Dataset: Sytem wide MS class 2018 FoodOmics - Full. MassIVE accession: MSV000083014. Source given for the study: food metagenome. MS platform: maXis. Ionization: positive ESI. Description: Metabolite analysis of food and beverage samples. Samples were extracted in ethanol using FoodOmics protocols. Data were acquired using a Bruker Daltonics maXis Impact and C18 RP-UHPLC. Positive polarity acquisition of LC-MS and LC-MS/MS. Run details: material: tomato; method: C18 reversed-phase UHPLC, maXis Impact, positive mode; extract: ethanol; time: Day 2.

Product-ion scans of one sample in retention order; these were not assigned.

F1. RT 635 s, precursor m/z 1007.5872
large [above 25% of base peak]: 939.6007 940.6041 | small [below 25%]: 939.4562 941.6072 942.5955

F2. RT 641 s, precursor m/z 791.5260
large [above 25% of base peak]: 791.5267 | small [below 25%]: 158.9627 226.9544 377.2641 378.2698 788.5963

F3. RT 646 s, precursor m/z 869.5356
large [above 25% of base peak]: 801.5488 802.5540 | small [below 25%]: 521.3106 522.3141 561.3010 803.5543 804.5567 823.5264 824.5358

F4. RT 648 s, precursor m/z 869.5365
large [above 25% of base peak]: 801.5501 802.5512 | small [below 25%]: 519.2923 521.3118 522.3131 523.3290 745.4754 803.5502 804.5594 823.5334 824.5294

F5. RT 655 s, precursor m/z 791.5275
large [above 25% of base peak]: 791.5267 | small [below 25%]: 187.0388 216.9246 226.9519 511.2868 512.3019 535.2852 536.2811 615.4962 789.5476

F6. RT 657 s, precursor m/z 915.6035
large [above 25% of base peak]: 915.6015 | small [below 25%]: 216.9218 659.3651 660.3564 745.4778 746.4742

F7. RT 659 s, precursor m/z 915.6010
large [above 25% of base peak]: 915.6011 | small [below 25%]: 226.9537 659.3632 745.4757 746.4772

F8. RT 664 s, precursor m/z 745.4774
large [above 25% of base peak]: 148.9987 745.4764 | small [below 25%]: 216.9238 465.2343 467.2555 489.2226 597.4831 598.4973 599.5020 619.4637 620.4731 621.4891 742.4867 743.4572

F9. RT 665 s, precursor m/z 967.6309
large [above 25% of base peak]: 967.6333 | small [below 25%]: 226.9482 683.3640

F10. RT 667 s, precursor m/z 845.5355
large [above 25% of base peak]: 777.5498 778.5497 | small [below 25%]: 497.3059 521.3041 589.3541 779.5536 780.5638 799.5286

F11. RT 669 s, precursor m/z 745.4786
large [above 25% of base peak]: 148.9965 745.4766 | small [below 25%]: 170.9785 467.2552 489.2332 597.4873 619.4743 620.4740 709.3855 742.5019 743.4678

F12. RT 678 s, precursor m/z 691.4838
large [above 25% of base peak]: 148.9979 689.4688 691.4828 | small [below 25%]: 158.9643 216.9211 226.9533 317.8773 565.4883 583.4825

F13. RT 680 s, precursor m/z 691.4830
large [above 25% of base peak]: 148.9988 691.4824 | small [below 25%]: 150.0044 158.9663 167.0067 216.9199 218.9190 220.9491 226.9521 284.1151 317.8768 565.4770 583.4862 584.4946

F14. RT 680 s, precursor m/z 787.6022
large [above 25% of base peak]: 187.0372 787.5995 | small [below 25%]: 124.0903 188.0405 205.0488 226.9513 623.5569 624.5554 785.5491 786.0515

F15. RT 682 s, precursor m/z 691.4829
large [above 25% of base peak]: 148.9974 691.4830 | small [below 25%]: 90.9771 158.9658 216.9258 226.9518 284.1157 317.8769 583.4817 584.4927

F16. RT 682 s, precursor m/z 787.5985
large [above 25% of base peak]: 187.0373 786.0507 787.6013 | small [below 25%]: 188.0418 205.0483 218.9215 226.9546 508.8701 623.5557 624.5574 785.4695 785.5549

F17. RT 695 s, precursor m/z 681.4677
large [above 25% of base peak]: 613.4805 614.4849 | small [below 25%]: 358.2498 615.4866 679.4649

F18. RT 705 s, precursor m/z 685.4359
large [above 25% of base peak]: 685.4355

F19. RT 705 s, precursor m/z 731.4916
large [above 25% of base peak]: 686.4387 687.4415 | small [below 25%]: 69.0465 226.9547 685.4380 688.4474 689.4460

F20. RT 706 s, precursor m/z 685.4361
large [above 25% of base peak]: 685.4357 | small [below 25%]: 683.5292

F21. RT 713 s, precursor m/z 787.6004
large [above 25% of base peak]: 187.0376 787.5995 | small [below 25%]: 188.0405 226.9494 623.5583 626.8282

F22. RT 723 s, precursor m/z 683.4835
large [above 25% of base peak]: 615.4961 616.5002 | small [below 25%]: 90.9779 313.2780 337.2719 359.2562 617.5062

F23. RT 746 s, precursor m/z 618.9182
large [above 25% of base peak]: 368.9492 475.9953 477.9870 540.0084 558.0184 615.5782 616.5815 | small [below 25%]: 195.9757

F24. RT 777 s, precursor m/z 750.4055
large [above 25% of base peak]: 709.3801 710.3851 711.3807 | small [below 25%]: 148.9984 226.9510 436.9387 712.3842

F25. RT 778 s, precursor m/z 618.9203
large [above 25% of base peak]: 455.9930 477.9923 540.0067 558.0165 616.5890 | small [below 25%]: 237.9831 393.9636 436.9431 615.5880

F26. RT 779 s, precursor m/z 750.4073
large [above 25% of base peak]: 709.3812 710.3873 711.3796 | small [below 25%]: 195.9668 544.9170 693.3616 712.3827 713.3903 747.4793

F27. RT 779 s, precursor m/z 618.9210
large [above 25% of base peak]: 368.9504 455.9918 477.9935 540.0052 558.0208 615.5839 | small [below 25%]: 158.9665 393.9661 475.9933

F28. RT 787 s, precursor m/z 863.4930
large [above 25% of base peak]: 863.4923 | small [below 25%]: 158.9652 184.8852 200.9517 216.9201 226.9485 583.2558 587.5416 607.2537 641.5186 861.4765

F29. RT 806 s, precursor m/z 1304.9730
large [above 25% of base peak]: 701.9583 703.9633 | small [below 25%]: 622.0299 681.9653 702.9659 704.9620 711.9567 713.9503 1304.9650

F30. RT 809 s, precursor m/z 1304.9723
large [above 25% of base peak]: 701.9609 703.9606 | small [below 25%]: 264.8707 622.0244 702.9637 704.9532 711.9543 713.9566 1304.9727
